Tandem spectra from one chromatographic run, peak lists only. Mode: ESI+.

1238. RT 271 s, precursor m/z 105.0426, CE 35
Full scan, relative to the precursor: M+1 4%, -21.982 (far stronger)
50.0624: 16%
55.0143: 18%
64.0165: 100%
70.9441: 21%
88.0762: 46%
94.9396: 22%
98.9052: 19%
105.0449: 23%

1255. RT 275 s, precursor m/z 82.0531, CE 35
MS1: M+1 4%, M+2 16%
53.0031: 30%
53.9981: 70%
54.0346: 54%
55.0015: 55%
55.0379: 88%
59.0499: 27%
63.9317: 27%
63.9845: 24%
65.0348: 25%
67.0299: 29%
82.0530: 100%

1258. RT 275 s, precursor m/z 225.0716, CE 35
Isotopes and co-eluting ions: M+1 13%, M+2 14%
82.9984: 1%
91.8629: 2%
101.0086: 15%
119.0190: 67%
124.0242: 17%
137.0293: 14%
142.0347: 100%
143.0186: 3%
160.0453: 21%
161.0293: 43%
161.0658: 2%
165.0507: 92%
166.0540: 3%
179.0397: 39%
183.0612: 9%
184.0452: 62%
184.0817: 5%
202.0557: 37%
203.0758: 3%
206.0773: 5%
221.0863: 1%
225.0716: 31%

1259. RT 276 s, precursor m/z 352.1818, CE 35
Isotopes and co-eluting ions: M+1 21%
74.0970: 100%
201.0461: 2%
219.0565: 12%
279.0926: 83%

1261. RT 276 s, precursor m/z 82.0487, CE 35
53.9982: 61%
54.0345: 54%
55.0016: 70%
55.0379: 70%
61.9319: 18%
62.0573: 22%
79.9007: 22%
82.0486: 100%

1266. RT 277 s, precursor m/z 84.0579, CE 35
52.0606: 35%
53.0029: 45%
54.9599: 41%
59.0499: 51%
62.0455: 44%
67.0547: 40%
84.0579: 100%

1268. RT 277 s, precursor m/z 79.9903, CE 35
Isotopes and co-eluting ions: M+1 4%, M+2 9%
51.5202: 22%
51.9138: 23%
53.0029: 100%
55.9185: 32%
59.9443: 24%
60.8395: 24%
61.6375: 23%
62.0435: 25%
64.1789: 26%
68.6241: 25%
69.4999: 24%

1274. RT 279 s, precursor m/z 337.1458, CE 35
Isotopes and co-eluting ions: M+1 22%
59.0611: 100%
219.0567: 2%
279.0927: 20%

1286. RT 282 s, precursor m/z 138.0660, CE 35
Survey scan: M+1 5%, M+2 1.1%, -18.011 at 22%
62.0533: 49%
91.8617: 77%
91.8639: 55%
97.0402: 48%
97.0763: 100%
108.9323: 51%
130.9654: 42%
136.0829: 41%

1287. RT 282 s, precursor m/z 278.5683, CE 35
53.0394: 2%
59.0499: 1%
77.0395: 2%
95.0493: 1%
109.0108: 2%
154.0775: 9%
173.0513: 2%
184.0337: 1%
185.0418: 4%
186.0495: 9%
201.0460: 22%
219.0566: 100%
242.0725: 4%

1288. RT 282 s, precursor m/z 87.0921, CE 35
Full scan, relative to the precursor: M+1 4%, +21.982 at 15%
58.9455: 4%
65.9692: 4%
70.0657: 30%
70.9723: 5%
87.0921: 100%

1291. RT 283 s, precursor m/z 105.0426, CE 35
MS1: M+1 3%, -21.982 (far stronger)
58.9090: 13%
64.0164: 100%
70.0657: 48%
88.0762: 56%

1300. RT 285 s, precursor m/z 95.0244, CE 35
53.9982: 6%
54.0346: 100%
67.0297: 1%

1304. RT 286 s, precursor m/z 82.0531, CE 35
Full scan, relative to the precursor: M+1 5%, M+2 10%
51.9345: 22%
53.9982: 96%
54.0346: 53%
54.9658: 20%
55.0015: 71%
55.0379: 100%
82.0530: 55%

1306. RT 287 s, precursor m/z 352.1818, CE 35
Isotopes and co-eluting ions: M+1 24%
74.0970: 100%
201.0458: 2%
219.0566: 8%
279.0927: 84%

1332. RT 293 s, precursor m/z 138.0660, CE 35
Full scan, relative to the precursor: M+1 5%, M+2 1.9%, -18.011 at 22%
56.0137: 57%
63.8982: 30%
77.9048: 34%
79.0452: 29%
91.8619: 71%
91.8642: 44%
120.0809: 100%

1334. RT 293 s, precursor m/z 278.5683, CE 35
53.0394: 1%
77.0395: 1%
154.0775: 6%
173.0511: 2%
184.0339: 1%
185.0418: 2%
186.0496: 6%
201.0460: 22%
219.0566: 100%
242.0724: 4%

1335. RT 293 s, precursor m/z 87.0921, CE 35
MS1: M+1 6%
58.0725: 14%
70.0657: 52%
87.0921: 100%

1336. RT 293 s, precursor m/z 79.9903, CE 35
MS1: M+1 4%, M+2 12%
53.0029: 100%
53.9982: 28%
62.0541: 22%
63.7933: 20%
68.6104: 20%
69.0575: 21%
70.6893: 23%
73.9936: 21%

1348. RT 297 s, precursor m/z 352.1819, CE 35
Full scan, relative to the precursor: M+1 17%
74.0970: 100%
201.0460: 3%
219.0566: 16%
279.0928: 73%

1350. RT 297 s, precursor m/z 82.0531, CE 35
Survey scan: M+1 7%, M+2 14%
53.9981: 100%
54.0346: 54%
55.0015: 74%
55.0379: 87%
62.0431: 37%
65.0600: 35%
72.0164: 32%
82.0530: 40%

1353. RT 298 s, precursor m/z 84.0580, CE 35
51.0020: 70%
78.1062: 61%
84.0580: 100%

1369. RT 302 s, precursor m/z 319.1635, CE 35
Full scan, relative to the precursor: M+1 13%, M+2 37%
55.0408: 5%
59.0498: 5%
60.0815: 4%
69.9040: 5%
80.9119: 6%
93.9607: 5%
93.9636: 5%
158.9686: 5%
183.0421: 5%
185.0580: 39%
196.1100: 4%
226.0839: 5%
228.1004: 8%
248.7965: 5%
250.8939: 5%
252.3027: 5%
257.1267: 20%
259.1422: 100%
278.0813: 9%
279.0928: 18%
290.8950: 5%
319.1635: 7%

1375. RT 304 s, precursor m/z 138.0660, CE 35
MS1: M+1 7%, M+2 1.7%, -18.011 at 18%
52.0074: 59%
55.0510: 51%
62.0095: 63%
91.8635: 66%
120.0808: 100%

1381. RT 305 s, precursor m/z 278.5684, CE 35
53.0393: 3%
77.0394: 1%
95.0494: 1%
109.0108: 2%
154.0775: 14%
155.0809: 1%
173.0513: 2%
185.0418: 4%
186.0495: 15%
187.0533: 2%
201.0460: 22%
216.0059: 1%
219.0566: 100%
242.0723: 5%

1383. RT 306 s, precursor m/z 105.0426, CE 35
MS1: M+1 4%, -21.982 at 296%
63.9156: 3%
64.0165: 100%
81.0871: 5%
91.8633: 8%
94.1254: 4%

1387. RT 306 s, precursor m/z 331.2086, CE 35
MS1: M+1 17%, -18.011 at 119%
50.9767: 1%
54.9798: 1%
63.0822: 1%
76.9370: 1%
93.9045: 1%
93.9434: 1%
130.8664: 1%
158.8849: 1%
196.1674: 1%
196.2407: 1%
205.2529: 1%
248.9648: 1%
331.2085: 100%

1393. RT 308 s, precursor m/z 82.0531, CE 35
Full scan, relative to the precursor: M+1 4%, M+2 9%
53.9982: 80%
54.0345: 49%
55.0015: 61%
55.0235: 50%
55.0379: 100%
60.9507: 59%
62.0562: 52%

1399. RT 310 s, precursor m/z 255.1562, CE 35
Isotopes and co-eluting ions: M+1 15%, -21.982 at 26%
51.0792: 15%
51.9096: 15%
51.9702: 19%
57.0279: 16%
58.9343: 14%
59.0499: 24%
62.0503: 16%
90.9771: 79%
91.8628: 44%
104.9927: 100%
115.1579: 17%
172.9795: 40%
202.1371: 22%
223.7436: 17%
247.8356: 17%
255.1557: 39%

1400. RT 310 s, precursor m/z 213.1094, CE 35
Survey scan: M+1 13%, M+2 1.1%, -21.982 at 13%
54.9734: 11%
64.9333: 12%
71.0551: 12%
81.0643: 17%
90.0635: 16%
158.8016: 13%
196.1262: 73%
213.1093: 100%

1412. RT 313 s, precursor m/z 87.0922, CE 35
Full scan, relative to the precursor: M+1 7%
55.0268: 12%
55.0708: 14%
62.0632: 14%
70.0657: 30%
72.0550: 13%
74.8938: 12%
87.0921: 100%

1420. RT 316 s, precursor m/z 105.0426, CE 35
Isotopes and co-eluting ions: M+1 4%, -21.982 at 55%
62.0187: 14%
64.0164: 100%
76.9976: 12%
77.9360: 14%
94.0502: 16%

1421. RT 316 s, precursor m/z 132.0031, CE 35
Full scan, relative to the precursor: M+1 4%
55.0543: 95%
58.0658: 93%
62.0559: 90%
110.1499: 100%
126.0229: 94%

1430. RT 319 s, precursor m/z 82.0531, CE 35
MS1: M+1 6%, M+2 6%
50.2765: 80%
51.1146: 75%
53.4890: 83%
54.1963: 85%
59.3888: 100%
63.7104: 86%
66.5273: 97%
66.7237: 81%
68.1530: 85%
69.1530: 98%
69.2689: 85%
69.3249: 99%
70.6412: 81%
70.7105: 97%

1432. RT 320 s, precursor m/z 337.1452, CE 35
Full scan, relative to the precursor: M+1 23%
59.0611: 100%
90.9771: 1%
91.8633: 2%
103.0757: 1%
219.0566: 4%
279.0926: 16%

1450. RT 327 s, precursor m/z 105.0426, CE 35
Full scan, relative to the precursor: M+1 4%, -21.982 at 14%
51.9212: 3%
52.0613: 3%
54.9758: 4%
57.0830: 3%
64.0165: 100%
91.8632: 6%
94.1042: 5%

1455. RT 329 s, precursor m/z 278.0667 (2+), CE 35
53.0393: 29%
87.6824: 10%
95.0493: 10%
109.0109: 20%
153.0697: 19%
154.0776: 94%
155.0806: 8%
184.0340: 11%
185.0417: 49%
186.0497: 100%
196.0446: 7%
216.0056: 9%
260.0647: 8%
278.0666: 68%
292.0367: 8%
293.0451: 20%
294.0526: 31%
325.0159: 14%
402.0549: 20%
402.0747: 18%
403.0572: 8%
479.0939: 23%

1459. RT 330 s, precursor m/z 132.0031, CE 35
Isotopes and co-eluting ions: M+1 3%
58.0658: 50%
84.0950: 59%
91.8614: 100%
114.0455: 51%

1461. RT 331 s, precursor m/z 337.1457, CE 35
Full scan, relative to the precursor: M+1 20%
59.0611: 100%
66.0131: 3%
76.9726: 3%
77.9258: 3%
79.0146: 3%
93.9627: 4%
94.0530: 4%
95.0857: 5%
121.1567: 4%
130.9676: 4%
158.9563: 3%
247.7549: 5%
279.0924: 20%
292.9074: 4%
293.2056: 4%
305.0453: 4%

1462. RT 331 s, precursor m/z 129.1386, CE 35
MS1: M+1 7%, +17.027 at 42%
54.0419: 39%
54.9230: 39%
67.0296: 38%
68.8940: 42%
76.9737: 45%
81.0233: 56%
88.0762: 46%
129.1389: 100%

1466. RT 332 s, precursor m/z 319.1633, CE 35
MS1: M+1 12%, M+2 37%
52.9217: 30%
61.8963: 33%
65.0673: 37%
69.0013: 32%
94.1046: 35%
110.1200: 38%
110.1241: 40%
142.9676: 37%
158.9315: 42%
196.1284: 37%
196.2144: 36%
248.2773: 45%
259.1426: 100%

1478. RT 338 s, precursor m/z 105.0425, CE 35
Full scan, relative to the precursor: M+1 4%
62.0178: 10%
62.0470: 10%
64.0165: 100%

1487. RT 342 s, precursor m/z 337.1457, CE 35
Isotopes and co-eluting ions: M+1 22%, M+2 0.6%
57.9885: 1%
59.0611: 100%
61.9358: 1%
91.8615: 3%
110.1186: 2%
160.8798: 2%
166.7925: 1%
178.1192: 2%
219.0567: 3%
279.0928: 17%
324.3938: 1%

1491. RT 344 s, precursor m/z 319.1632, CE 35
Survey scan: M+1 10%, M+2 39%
50.9347: 2%
91.8622: 2%
163.0827: 2%
173.0330: 3%
183.0427: 3%
185.0578: 16%
196.0050: 2%
228.1002: 3%
247.8441: 3%
247.9409: 2%
257.1268: 9%
259.1421: 100%
319.1630: 7%

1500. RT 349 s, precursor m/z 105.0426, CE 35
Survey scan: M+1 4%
50.3941: 11%
54.3301: 10%
55.0795: 11%
62.1425: 12%
63.3163: 10%
64.0164: 100%
70.2736: 12%
70.5153: 11%
79.7157: 14%
81.2128: 14%
87.6770: 42%

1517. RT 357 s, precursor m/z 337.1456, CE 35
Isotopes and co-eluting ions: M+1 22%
55.0453: 2%
55.9487: 2%
59.0611: 100%
59.9311: 2%
91.8627: 5%
94.0201: 3%
115.0659: 3%
248.3140: 3%
279.0923: 16%

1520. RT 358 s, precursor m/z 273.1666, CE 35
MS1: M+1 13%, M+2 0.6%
273.1351: 1%
273.1665: 100%

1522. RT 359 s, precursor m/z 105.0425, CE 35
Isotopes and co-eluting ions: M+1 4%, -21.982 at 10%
64.0165: 100%
80.9897: 61%
91.8632: 61%
101.8674: 62%

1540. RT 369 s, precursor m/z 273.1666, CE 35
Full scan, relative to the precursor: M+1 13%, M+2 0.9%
273.1362: 1%
273.1666: 100%

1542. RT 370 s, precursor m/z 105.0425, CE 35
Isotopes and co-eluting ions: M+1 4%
52.9021: 37%
64.0164: 100%
81.0389: 42%
91.8623: 38%
93.9566: 36%
94.0236: 40%

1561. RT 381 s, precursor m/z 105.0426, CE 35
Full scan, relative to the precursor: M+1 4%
56.7512: 41%
57.6601: 42%
64.9490: 44%
70.6319: 43%
70.7152: 46%
87.6871: 100%
91.8628: 48%
93.9365: 50%

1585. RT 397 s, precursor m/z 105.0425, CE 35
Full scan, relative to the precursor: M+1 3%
51.6385: 46%
51.9702: 52%
55.0556: 63%
62.1224: 57%
87.6853: 100%

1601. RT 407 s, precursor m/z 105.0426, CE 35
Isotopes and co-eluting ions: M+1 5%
51.1023: 30%
52.7452: 34%
53.7061: 35%
60.5254: 36%
63.0101: 33%
63.5314: 39%
68.5999: 40%
87.6426: 43%
87.6830: 49%
87.6854: 100%

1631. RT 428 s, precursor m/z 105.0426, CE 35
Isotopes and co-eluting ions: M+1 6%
50.0805: 77%
51.9247: 83%
61.9085: 77%
61.9321: 93%
62.0159: 83%
69.8881: 92%
73.8763: 100%
73.9296: 94%
79.0603: 97%

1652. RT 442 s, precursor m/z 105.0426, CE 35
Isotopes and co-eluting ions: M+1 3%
55.0088: 82%
55.0284: 94%
72.9738: 90%
80.8688: 100%

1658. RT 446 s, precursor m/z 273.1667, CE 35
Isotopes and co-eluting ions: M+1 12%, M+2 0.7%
78.9739: 4%
91.8617: 6%
178.9702: 5%
189.0043: 3%
273.1667: 100%

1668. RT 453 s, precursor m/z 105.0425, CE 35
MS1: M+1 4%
54.9840: 83%
66.8817: 77%
81.0395: 98%
94.0675: 100%

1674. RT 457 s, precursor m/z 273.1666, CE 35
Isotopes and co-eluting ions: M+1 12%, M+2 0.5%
62.0949: 1%
68.0144: 2%
91.8638: 2%
104.1316: 1%
152.1580: 2%
169.0124: 2%
273.1667: 100%

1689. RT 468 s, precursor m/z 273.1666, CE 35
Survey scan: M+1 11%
62.9031: 1%
64.9283: 1%
78.0168: 1%
158.8044: 2%
158.9261: 2%
196.0024: 2%
248.1113: 2%
273.1667: 100%

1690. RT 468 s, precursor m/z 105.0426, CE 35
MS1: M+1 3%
50.7272: 37%
52.6939: 35%
53.5437: 40%
54.9394: 37%
66.4506: 42%
75.8200: 43%
75.8335: 37%
80.1291: 36%
87.3697: 45%
87.6777: 100%
91.6086: 43%
94.1475: 46%
102.7639: 40%

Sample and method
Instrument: Thermo Q Exactive Orbitrap
This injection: run type: blank
Data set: Metabolomic analysis of Axon Regeneration in Xenopus laevis Retina
